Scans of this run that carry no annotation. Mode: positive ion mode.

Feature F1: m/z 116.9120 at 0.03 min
'61.010','27'
'63.022','19'
'79.051','64'
'91.053','23'
'102.015','100'
'115.052','20'

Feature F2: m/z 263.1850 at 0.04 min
'107.092','53'
'109.099','40'
'150.908','57'
'150.960','56'
'151.921','48'
'161.917','63'
'165.026','35'
'173.013','36'
'176.143','41'
'204.945','77'
'204.957','100'
'205.911','38'
'205.944','73'
'209.073','64'
'210.074','66'
'222.964','37'
'224.951','37'
'246.239','38'

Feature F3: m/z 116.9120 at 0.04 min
'59.076','86'
'60.987','10'
'91.042','24'
'102.016','100'

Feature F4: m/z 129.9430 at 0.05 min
'105.069','57'
'113.965','59'
'115.054','100'

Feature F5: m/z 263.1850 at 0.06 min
'93.068','12'
'107.088','16'
'122.988','10'
'133.098','14'
'133.910','15'
'160.911','11'
'162.993','17'
'164.979','10'
'174.014','10'
'181.950','12'
'189.164','16'
'204.947','100'
'205.908','24'
'222.960','19'
'223.960','10'
'229.059','15'
'245.223','25'
'246.225','10'

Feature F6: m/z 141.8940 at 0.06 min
'60.985','18'
'60.992','3'
'100.954','3'
'101.958','5'
'102.014','100'
'102.952','4'
'105.069','2'
'120.026','3'
'124.921','7'

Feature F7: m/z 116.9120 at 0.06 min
'59.074','31'
'60.983','56'
'61.008','31'
'102.004','25'
'102.016','100'

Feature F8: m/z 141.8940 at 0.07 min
'60.987','32'
'61.051','9'
'98.964','3'
'99.966','4'
'100.955','3'
'101.953','6'
'102.013','100'
'115.054','3'
'116.063','5'
'118.970','3'
'120.023','14'

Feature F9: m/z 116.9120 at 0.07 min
'90.039','17'
'98.060','15'
'102.008','69'
'102.016','48'
'102.037','100'

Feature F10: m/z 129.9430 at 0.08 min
'88.980','20'
'91.056','100'
'128.059','19'

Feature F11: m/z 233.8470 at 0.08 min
'132.956','11'
'137.991','11'
'146.966','15'
'150.963','53'
'152.905','16'
'166.955','15'
'174.929','39'
'177.073','20'
'188.072','13'
'189.040','16'
'191.022','12'
'191.094','12'
'192.974','72'
'194.028','14'
'194.957','100'
'195.942','13'
'197.078','17'
'218.152','16'

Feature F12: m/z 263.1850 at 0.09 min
'81.069','24'
'91.052','16'
'123.115','21'
'149.134','19'
'160.960','17'
'163.150','28'
'185.915','18'
'197.099','18'
'200.011','40'
'203.913','29'
'204.950','59'
'205.907','100'
'205.987','19'
'223.967','21'
'226.015','37'
'228.116','17'
'245.226','39'
'246.231','30'

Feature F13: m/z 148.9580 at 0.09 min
'58.032','4'
'60.988','6'
'63.945','4'
'65.043','19'
'72.911','4'
'78.996','15'
'80.893','4'
'86.019','14'
'88.983','20'
'105.030','7'
'121.031','12'
'130.008','100'
'131.059','11'
'133.008','5'
'138.890','7'

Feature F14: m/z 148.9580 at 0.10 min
'60.987','7'
'63.000','5'
'78.996','53'
'86.017','10'
'88.926','4'
'88.983','21'
'93.031','8'
'102.015','14'
'103.013','5'
'107.086','8'
'109.014','10'
'110.979','5'
'112.959','9'
'121.029','38'
'130.008','100'
'130.036','4'
'131.012','4'
'132.009','5'

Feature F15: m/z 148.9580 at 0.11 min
'65.038','3'
'78.997','35'
'86.017','16'
'88.981','58'
'89.972','2'
'92.055','4'
'93.033','18'
'94.040','2'
'95.085','3'
'102.018','4'
'106.037','4'
'121.022','6'
'121.031','26'
'121.097','3'
'130.008','100'
'130.082','4'
'131.010','3'
'133.015','2'

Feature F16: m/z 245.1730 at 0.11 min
'69.075','17'
'91.054','15'
'119.084','10'
'144.917','16'
'160.909','28'
'168.077','11'
'181.029','14'
'186.904','14'
'187.907','14'
'188.905','100'
'195.879','13'
'205.917','29'
'206.913','26'
'206.923','34'
'210.993','13'
'211.053','10'
'229.098','14'
'230.062','10'

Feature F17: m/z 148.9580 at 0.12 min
'65.037','2'
'78.997','9'
'81.072','2'
'86.017','16'
'87.018','3'
'88.980','45'
'90.983','2'
'93.028','4'
'97.004','3'
'102.007','2'
'105.037','5'
'121.031','12'
'130.007','100'
'131.010','10'
'131.027','3'

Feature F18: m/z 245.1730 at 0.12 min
'95.088','6'
'125.060','7'
'136.122','6'
'141.921','7'
'147.116','7'
'149.132','19'
'150.928','8'
'160.913','12'
'175.148','16'
'177.168','8'
'186.909','8'
'187.912','8'
'188.905','100'
'202.069','20'
'206.913','14'
'206.925','11'
'210.993','10'
'231.083','5'

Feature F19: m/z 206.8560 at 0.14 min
'118.976','10'
'119.050','11'
'120.949','9'
'137.062','15'
'138.959','36'
'138.968','13'
'153.121','10'
'163.035','13'
'165.015','12'
'166.958','100'
'168.949','18'
'169.040','27'
'170.952','19'
'184.973','15'
'189.005','10'
'190.993','26'
'191.031','35'
'192.979','15'

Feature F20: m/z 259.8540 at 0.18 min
'53.922','15'
'62.044','15'
'101.032','15'
'123.030','11'
'133.003','100'
'137.968','11'
'166.078','16'
'173.972','23'
'187.014','15'
'190.016','11'
'206.122','12'
'218.956','10'
'225.105','12'
'227.889','16'
'228.070','13'
'242.963','16'
'243.086','18'
'245.227','24'

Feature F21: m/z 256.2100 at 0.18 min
'109.062','15'
'117.067','15'
'133.002','100'
'149.103','19'
'155.978','17'
'169.906','15'
'175.137','18'
'176.930','19'
'188.907','11'
'194.955','15'
'214.027','26'
'215.966','11'
'221.080','13'
'227.058','16'
'239.085','15'
'240.079','15'
'241.120','13'
'241.132','15'

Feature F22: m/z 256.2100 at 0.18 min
'116.113','9'
'131.992','11'
'132.939','8'
'133.002','100'
'153.909','8'
'160.908','20'
'168.947','8'
'171.994','9'
'176.927','8'
'178.896','8'
'189.858','13'
'195.171','8'
'196.945','8'
'214.912','8'
'217.949','10'
'239.051','11'
'241.058','10'
'241.123','8'

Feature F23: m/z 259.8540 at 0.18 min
'60.001','8'
'74.012','9'
'81.072','13'
'95.088','7'
'113.020','8'
'132.941','14'
'133.001','100'
'147.118','18'
'150.981','16'
'155.923','7'
'167.147','10'
'176.931','8'
'199.099','15'
'204.955','15'
'209.075','7'
'227.086','8'
'227.114','7'
'227.126','10'

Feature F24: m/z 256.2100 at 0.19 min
'133.001','100'
'154.981','13'
'160.910','17'
'167.983','36'
'169.004','28'
'173.996','21'
'176.924','26'
'176.937','29'
'186.104','13'
'189.869','21'
'197.044','17'
'210.102','32'
'214.938','14'
'215.174','40'
'217.960','24'
'223.134','32'
'239.051','15'
'243.048','26'

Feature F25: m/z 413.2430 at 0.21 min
'273.150','32'
'285.888','35'
'299.176','53'
'305.203','63'
'310.161','45'
'317.209','33'
'327.219','54'
'335.155','40'
'353.227','82'
'355.246','100'
'355.350','40'
'367.251','38'
'368.241','46'
'379.234','31'
'394.339','36'
'396.272','64'
'397.276','34'
'399.197','32'

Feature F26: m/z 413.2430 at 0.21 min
'227.080','34'
'234.140','34'
'260.824','47'
'263.242','28'
'311.207','28'
'327.989','32'
'353.217','47'
'353.236','46'
'355.222','34'
'355.245','100'
'368.240','85'
'373.249','37'
'379.190','31'
'395.192','28'
'395.233','31'
'396.250','66'
'396.272','62'
'397.260','57'

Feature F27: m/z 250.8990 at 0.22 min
'116.967','12'
'133.921','24'
'149.921','18'
'155.091','9'
'160.959','83'
'161.923','26'
'165.909','26'
'190.912','18'
'197.123','14'
'204.950','100'
'206.217','24'
'211.098','21'
'213.022','16'
'222.956','48'
'233.984','16'
'234.001','12'
'234.059','22'
'235.128','19'

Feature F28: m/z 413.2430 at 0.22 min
'102.995','22'
'105.029','20'
'245.235','18'
'283.169','19'
'283.236','28'
'291.928','23'
'331.012','18'
'334.835','29'
'349.007','19'
'349.055','18'
'353.226','41'
'355.242','83'
'368.237','45'
'373.253','56'
'395.062','26'
'396.268','100'
'397.238','47'
'397.280','29'

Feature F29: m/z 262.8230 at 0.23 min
'78.986','24'
'111.076','22'
'125.060','26'
'133.927','50'
'134.989','23'
'138.101','22'
'160.953','26'
'160.972','25'
'175.136','25'
'180.944','23'
'198.067','40'
'204.949','100'
'205.066','23'
'205.907','52'
'220.931','29'
'241.075','21'
'247.914','24'
'255.836','50'

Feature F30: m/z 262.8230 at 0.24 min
'85.032','12'
'122.108','11'
'133.922','23'
'144.922','17'
'147.912','13'
'160.960','11'
'161.928','17'
'174.979','11'
'188.899','11'
'204.950','100'
'205.904','13'
'205.913','13'
'207.105','17'
'218.974','12'
'222.960','23'
'225.015','16'
'228.827','23'
'245.222','22'

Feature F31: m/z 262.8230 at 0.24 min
'120.974','32'
'141.128','21'
'151.920','42'
'160.959','94'
'161.101','32'
'161.912','24'
'163.149','27'
'169.950','48'
'196.002','34'
'204.944','41'
'205.904','29'
'205.914','21'
'220.998','40'
'222.961','27'
'225.890','56'
'245.093','49'
'245.225','100'
'247.061','23'

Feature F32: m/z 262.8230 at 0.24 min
'95.050','13'
'109.098','19'
'121.105','22'
'133.932','16'
'134.997','10'
'151.919','14'
'162.894','10'
'204.089','12'
'204.951','100'
'205.902','13'
'205.914','12'
'209.013','19'
'222.943','11'
'222.957','22'
'225.864','39'
'245.098','13'
'245.222','21'
'247.105','12'

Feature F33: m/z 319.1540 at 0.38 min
'84.958','100'
'161.919','86'
'186.920','61'
'190.944','64'
'194.894','92'
'218.934','54'
'229.051','100'
'230.884','60'
'234.919','65'
'237.110','69'
'238.903','65'
'239.098','52'
'257.837','64'
'258.967','62'
'259.947','51'
'260.856','64'
'260.949','54'
'303.208','54'

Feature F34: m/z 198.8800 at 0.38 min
'73.948','25'
'96.958','58'
'97.966','29'
'98.022','15'
'99.940','13'
'106.995','100'
'116.004','13'
'116.975','75'
'117.935','14'
'124.998','13'
'139.180','13'
'140.009','16'
'158.001','63'
'158.075','13'
'161.043','12'
'162.034','16'
'182.903','12'
'185.032','28'

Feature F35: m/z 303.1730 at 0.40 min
'129.878','19'
'144.872','56'
'157.898','61'
'170.865','18'
'172.862','39'
'173.862','27'
'173.874','19'
'190.951','22'
'197.905','18'
'201.882','100'
'216.945','39'
'217.863','22'
'220.985','27'
'224.023','18'
'235.009','25'
'239.039','32'
'244.938','21'
'260.993','18'

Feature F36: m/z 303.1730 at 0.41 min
'60.960','16'
'171.876','36'
'171.952','37'
'172.864','100'
'172.881','16'
'173.866','50'
'190.946','19'
'200.951','18'
'201.886','21'
'216.967','35'
'217.858','65'
'217.907','34'
'219.033','19'
'223.864','25'
'239.106','21'
'247.894','18'
'258.883','18'
'262.858','26'

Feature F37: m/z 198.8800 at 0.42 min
'72.986','14'
'96.960','22'
'97.963','5'
'104.933','9'
'106.993','45'
'107.098','5'
'114.019','4'
'116.978','100'
'117.983','11'
'130.071','4'
'142.902','12'
'153.054','10'
'158.001','71'
'159.026','10'
'173.144','6'
'181.005','6'
'182.014','6'
'182.170','8'

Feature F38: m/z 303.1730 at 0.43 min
'90.973','22'
'151.040','24'
'157.095','16'
'164.950','15'
'168.970','55'
'235.067','20'
'245.187','65'
'259.138','58'
'261.151','100'
'263.165','19'
'265.104','19'
'284.289','23'

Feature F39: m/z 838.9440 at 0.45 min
'90.976','17'
'158.963','18'
'159.969','1'
'226.951','100'
'226.975','1'
'228.958','1'
'294.939','3'
'362.923','20'
'362.938','6'
'430.911','10'
'432.838','1'
'498.907','3'
'566.869','1'
'566.891','1'
'686.424','2'

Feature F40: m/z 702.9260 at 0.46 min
'90.977','57'
'120.001','2'
'134.017','3'
'158.964','61'
'159.962','3'
'161.015','2'
'226.914','2'
'226.951','100'
'227.039','2'
'227.949','9'
'294.927','5'
'294.948','2'
'296.157','2'
'339.076','9'
'362.921','11'
'383.804','5'
'430.914','4'
'457.915','2'

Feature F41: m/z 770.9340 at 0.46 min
'90.977','14'
'106.953','3'
'120.006','3'
'134.023','8'
'158.962','43'
'226.952','100'
'227.072','5'
'294.938','5'
'317.923','3'
'362.926','20'
'362.938','8'
'369.837','3'
'430.905','8'
'437.913','4'
'498.905','3'
'502.247','3'
'545.009','3'
'589.294','5'

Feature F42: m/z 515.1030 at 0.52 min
'237.003','21'
'319.037','14'
'333.016','16'
'334.986','10'
'347.034','18'
'375.029','100'
'376.037','15'
'387.033','17'
'389.048','29'
'393.037','11'
'401.044','55'
'403.057','11'
'404.021','12'
'407.054','11'
'413.040','20'
'431.054','12'
'479.083','12'
'497.083','44'

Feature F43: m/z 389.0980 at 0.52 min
'157.010','47'
'171.025','58'
'173.997','26'
'189.036','22'
'225.053','34'
'249.055','47'
'267.069','63'
'295.897','20'
'308.036','31'
'319.022','21'
'319.041','54'
'333.016','32'
'346.997','23'
'347.030','45'
'348.289','27'
'371.112','32'
'373.094','23'
'375.028','100'

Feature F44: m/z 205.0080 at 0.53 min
'105.012','12'
'113.939','33'
'117.012','80'
'123.020','14'
'124.959','13'
'126.950','21'
'129.012','23'
'131.028','24'
'133.006','14'
'135.014','14'
'135.024','37'
'138.054','11'
'140.952','28'
'157.965','23'
'159.024','11'
'161.039','49'
'173.039','100'
'186.040','20'

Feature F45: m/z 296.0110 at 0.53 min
'110.952','25'
'117.010','43'
'124.040','64'
'159.024','93'
'159.096','20'
'168.085','33'
'168.147','20'
'171.025','32'
'173.039','25'
'177.033','100'
'189.037','21'
'191.044','19'
'203.043','33'
'238.931','21'
'255.005','24'
'278.011','19'
'281.053','28'
'281.077','33'

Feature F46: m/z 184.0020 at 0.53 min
'97.969','64'
'99.003','24'
'99.043','14'
'104.109','34'
'113.964','23'
'117.012','16'
'125.002','9'
'138.053','55'
'141.959','28'
'142.014','11'
'142.921','16'
'142.992','52'
'143.032','12'
'144.026','14'
'144.065','15'
'145.006','100'
'146.003','11'
'166.049','12'

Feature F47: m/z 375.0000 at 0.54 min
'145.033','51'
'180.982','25'
'182.975','20'
'188.974','15'
'192.986','13'
'253.026','32'
'276.993','15'
'278.997','48'
'279.010','20'
'297.027','25'
'299.847','20'
'305.029','42'
'332.985','22'
'333.019','100'
'334.994','14'
'351.039','24'
'361.013','46'
'361.035','15'

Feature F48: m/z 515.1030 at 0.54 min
'318.997','24'
'321.024','14'
'331.041','13'
'347.039','16'
'359.028','17'
'375.029','100'
'389.044','84'
'393.038','29'
'397.050','14'
'401.034','29'
'404.014','17'
'405.046','24'
'407.053','18'
'413.051','12'
'419.044','14'
'426.938','10'
'479.073','20'
'497.088','52'

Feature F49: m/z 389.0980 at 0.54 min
'152.909','25'
'214.932','19'
'225.062','30'
'228.979','15'
'237.979','24'
'249.035','34'
'252.944','16'
'267.005','30'
'279.004','27'
'281.020','19'
'284.976','15'
'297.019','36'
'304.027','19'
'307.990','33'
'333.026','44'
'333.057','15'
'347.030','48'
'375.034','100'

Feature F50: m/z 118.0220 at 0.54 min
'59.073','11'
'102.011','100'

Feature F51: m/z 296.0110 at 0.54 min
'94.064','25'
'98.998','55'
'124.037','100'
'159.026','30'
'171.022','59'
'173.039','22'
'175.017','23'
'177.038','89'
'189.033','45'
'194.983','35'
'200.984','23'
'207.051','22'
'233.035','28'
'240.996','69'
'252.998','22'
'256.261','27'
'267.006','28'
'279.074','90'

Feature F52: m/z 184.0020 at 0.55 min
'97.968','100'
'99.003','51'
'101.023','18'
'114.998','27'
'117.014','16'
'126.056','30'
'126.087','25'
'128.029','17'
'138.054','21'
'141.958','14'
'142.967','15'
'142.990','31'
'143.024','22'
'144.023','30'
'144.070','19'
'145.004','49'
'145.012','23'
'166.050','28'

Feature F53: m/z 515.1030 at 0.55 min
'136.061','54'
'287.079','11'
'298.999','12'
'302.043','10'
'317.020','10'
'351.012','13'
'357.041','16'
'363.035','19'
'365.101','15'
'404.009','11'
'413.043','10'
'415.065','14'
'449.062','22'
'473.038','10'
'474.792','18'
'477.060','100'
'484.068','11'
'499.953','10'

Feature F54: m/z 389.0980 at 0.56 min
'231.050','24'
'243.054','24'
'276.000','27'
'277.020','44'
'289.203','21'
'292.990','25'
'299.948','27'
'300.961','22'
'304.066','50'
'305.024','100'
'347.036','24'
'348.138','20'
'348.993','31'
'361.004','40'
'361.972','80'
'373.030','27'
'374.052','93'
'375.038','40'

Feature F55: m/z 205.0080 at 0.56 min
'136.059','100'
'145.051','29'
'146.038','25'
'148.055','36'
'164.982','51'
'166.053','33'
'167.015','22'
'169.056','25'
'174.081','39'
'176.092','60'
'177.033','22'
'178.074','35'
'186.037','23'
'188.049','54'
'189.080','25'
'190.069','45'
'190.086','25'
'191.041','25'

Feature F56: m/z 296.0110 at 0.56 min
'85.064','6'
'87.026','5'
'136.061','100'
'137.057','6'
'143.015','42'
'148.064','7'
'162.075','8'
'176.057','8'
'178.071','49'
'190.071','10'
'220.085','9'
'236.056','7'
'248.078','24'
'249.082','15'
'250.074','10'
'255.012','6'
'278.057','8'
'278.070','20'

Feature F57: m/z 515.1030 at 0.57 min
'136.063','21'
'231.049','8'
'262.049','10'
'277.029','6'
'310.068','11'
'317.030','6'
'340.297','6'
'352.084','10'
'357.997','5'
'375.072','7'
'382.043','7'
'382.097','13'
'391.023','11'
'428.990','6'
'441.028','5'
'477.061','100'
'477.294','12'
'483.065','7'

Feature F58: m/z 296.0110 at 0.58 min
'80.052','6'
'113.022','7'
'135.088','6'
'136.063','100'
'143.018','20'
'171.995','9'
'178.071','38'
'179.993','7'
'210.926','7'
'220.083','16'
'248.075','17'
'250.072','5'
'250.108','14'
'257.016','6'
'260.017','10'
'267.010','9'
'268.066','5'
'278.070','16'

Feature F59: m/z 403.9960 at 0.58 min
'136.061','49'
'157.005','53'
'185.005','85'
'265.030','63'
'271.089','51'
'276.045','90'
'283.988','77'
'292.020','53'
'301.035','53'
'310.009','58'
'319.040','79'
'333.015','64'
'348.028','89'
'361.010','79'
'361.029','81'
'375.013','43'
'375.038','94'
'393.041','100'

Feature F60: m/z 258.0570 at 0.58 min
'144.959','46'
'147.024','33'
'157.015','44'
'162.990','29'
'169.972','30'
'170.005','65'
'173.015','30'
'178.040','29'
'191.029','31'
'214.037','33'
'214.103','100'
'217.029','43'
'218.019','31'
'222.970','57'
'239.982','56'
'241.035','31'
'241.068','57'
'242.069','57'

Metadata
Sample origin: Lecanicillium psalliotae
Acquired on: Xevo TQ MS
Medium: brown rice
Strain: H35
Study: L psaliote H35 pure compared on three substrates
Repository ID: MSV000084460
